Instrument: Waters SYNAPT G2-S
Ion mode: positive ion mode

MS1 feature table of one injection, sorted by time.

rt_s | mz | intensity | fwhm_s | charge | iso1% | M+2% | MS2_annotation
101 | 820.5823 | 1.2e5 | 21 | 1 | 45 | 21 |
101 | 796.5828 | 4.9e4 | 14 | 1 | 41 | - |
101 | 845.5263 | 4.3e4 | 18 | - | - | - |
101 | 818.5669 | 3.5e4 | 30 | - | - | - |
104 | 782.5666 | 4.5e6 | 18 | 1 | 46 | - |
104 | 758.5666 | 3.4e6 | 51 | 1 | 44 | - | C42H81NO8P+
104 | 786.5974 | 2.7e6 | 13 | 1 | 43 | 18 | PC 36:2, C44H84NO8P [M+H]+
104 | 784.5797 | 2.5e6 | 13 | 1 | 39 | - |
104 | 760.5804 | 1.8e6 | 47 | 1 | 38 | - | PC 34:1, C42H82NO8P [M+H]+
104 | 780.5506 | 7.6e5 | 18 | 1 | 44 | - |
104 | 792.5516 | 2.3e5 | 30 | 1 | 41 | - |
104 | 790.5351 | 2.0e5 | 13 | 1 | 42 | - |
104 | 814.6244 | 7.2e4 | 13 | 1 | 35 | - |
104 | 772.5814 | 6.7e4 | 25 | 1 | 43 | - |
104 | 778.5358 | 4.5e4 | 23 | 1 | 46 | - |
104 | 649.5162 | 3.8e4 | 18 | 1 | 45 | - |
104 | 774.5949 | 2.6e4 | 42 | - | - | - |
104 | 800.6123 | 2.6e4 | 18 | 1 | 40 | - |
104 | 771.5662 | 1.9e4 | 63 | - | - | - |
104 | 754.5346 | 1.7e4 | 47 | - | - | - |
104 | 821.5257 | 1.2e4 | 72 | - | - | - |
104 | 802.5347 | 6.5e3 | 23 | - | - | - |
104 | 789.5209 | 5.9e3 | 30 | - | - | - |
104 | 761.5352 | 4.9e3 | 30 | - | - | - |
104 | 818.5072 | 4.6e3 | 60 | - | - | - |
110 | 184.0733 | 6.9e5 | 18 | 1 | 5 | 1 |
110 | 627.5320 | 3.6e5 | 23 | 1 | 42 | 14 |
110 | 385.2727 | 9.5e4 | 23 | 1 | 26 | - |
110 | 599.5009 | 7.3e4 | 14 | 1 | 41 | - |
110 | 836.5406 | 7.1e4 | 18 | 1 | 44 | 23 |
110 | 732.5505 | 5.9e4 | 47 | 1 | 41 | - |
110 | 625.5153 | 5.3e4 | 23 | 1 | 40 | - |
110 | 812.5400 | 4.1e4 | 18 | - | - | - |
110 | 651.5313 | 3.9e4 | 18 | 1 | 45 | 21 |
110 | 623.5005 | 3.5e4 | 47 | 1 | 48 | - |
110 | 124.9998 | 2.1e4 | 18 | - | - | - |
110 | 808.5098 | 2.0e4 | 14 | 1 | 47 | - |
110 | 341.3039 | 1.8e4 | 14 | - | - | - |
110 | 730.5350 | 1.7e4 | 47 | - | - | - |
110 | 177.1119 | 1.3e4 | 26 | - | - | - |
110 | 807.4206 | 9.5e3 | 18 | - | - | - |
110 | 840.5686 | 8.4e3 | 34 | - | - | - |
110 | 762.5036 | 7.2e3 | 51 | - | - | - |
110 | 739.5088 | 6.6e3 | 68 | - | - | - |
110 | 655.5620 | 3.4e3 | 21 | - | - | - |
113 | 734.5660 | 1.1e5 | 44 | 1 | 42 | - |
113 | 740.5193 | 7.0e4 | 47 | 1 | 42 | - | PE 36:4, C41H74NO8P [M+H]+
113 | 745.5539 | 2.9e4 | 47 | - | - | - |
113 | 823.5411 | 7.1e3 | 81 | - | - | - |
113 | 277.1042 | 5.8e3 | 16 | - | - | - |
113 | 305.1561 | 3.4e3 | 13 | - | - | - |
113 | 759.9530 | 1.8e3 | 26 | - | - | - |
118 | 514.2811 | 4.2e3 | 12 | - | - | - |
118 | 721.5030 | 3.4e3 | 100 | - | - | - |
118 | 795.6260 | 1.9e3 | 30 | - | - | - |
118 | 632.6303 | 1.6e3 | 21 | - | - | - |
122 | 846.7519 | 4.8e3 | 30 | - | - | - |
122 | 153.0665 | 1.5e3 | 25 | - | - | - |
122 | 826.6052 | 1.5e3 | 37 | - | - | - |
126 | 768.5506 | 2.6e5 | 51 | 1 | 42 | - |
126 | 764.5196 | 1.7e5 | 47 | 1 | 43 | - |
126 | 766.5332 | 1.1e5 | 60 | - | - | - |
126 | 746.5635 | 1.8e4 | 60 | 1 | 32 | 21 |
126 | 536.1630 | 5.7e3 | 56 | 1 | 52 | 34 |
126 | 763.5071 | 3.2e3 | 56 | - | - | - |
126 | 827.5687 | 2.1e3 | 46 | - | - | - |
131 | 744.5502 | 6.4e4 | 47 | - | - | - |
131 | 136.0393 | 4.3e3 | 30 | - | - | - |
131 | 783.5110 | 1.9e3 | 37 | - | - | - |
131 | 761.4445 | 1.9e3 | 38 | - | - | - |
131 | 816.5599 | 1.8e3 | 47 | - | - | - |
131 | 356.0698 | 1.7e3 | 42 | - | - | - |
131 | 759.4976 | 1.6e3 | 38 | - | - | - |
131 | 752.5169 | 1.5e3 | 26 | - | - | - |
134 | 824.5532 | 1.6e4 | 60 | 1 | 45 | - |
134 | 610.1816 | 1.4e4 | 93 | - | - | - |
134 | 818.6340 | 6.9e3 | 51 | 1 | 45 | - |
134 | 794.5055 | 3.1e3 | 60 | - | - | - |
134 | 812.5145 | 2.1e3 | 55 | - | - | - |
134 | 813.5634 | 1.6e3 | 54 | 2 | 80 | - |
139 | 798.5345 | 2.4e4 | 60 | 1 | 40 | 16 |
139 | 820.5226 | 2.4e4 | 60 | - | - | - |
139 | 822.5362 | 1.6e4 | 68 | - | - | - |
139 | 415.0356 | 2.6e3 | 56 | - | - | - |
139 | 847.5222 | 2.5e3 | 33 | - | - | - |
139 | 780.4989 | 2.0e3 | 30 | - | - | - |
139 | 802.5219 | 2.0e3 | 37 | - | - | - |
139 | 760.0733 | 1.6e3 | 35 | - | - | - |
143 | 796.5222 | 4.0e4 | 54 | 1 | 45 | - |
143 | 816.6234 | 1.6e4 | 51 | 1 | 42 | - |
143 | 840.6228 | 8.5e3 | 42 | 1 | 52 | - |
143 | 844.6514 | 5.1e3 | 51 | 1 | 53 | - |
143 | 842.6325 | 4.3e3 | 42 | 1 | 39 | - |
143 | 828.5016 | 3.2e3 | 76 | 1 | 48 | - |
143 | 772.5235 | 3.1e3 | 42 | - | - | - |
148 | 811.6652 | 1.7e4 | 30 | 1 | 55 | - |
148 | 799.6655 | 1.1e4 | 25 | 1 | 56 | - |
148 | 828.5108 | 3.9e3 | 29 | 1 | 38 | 36 |
148 | 803.4780 | 2.7e3 | 68 | - | - | - |
148 | 804.4928 | 2.7e3 | 59 | 1 | 64 | - |
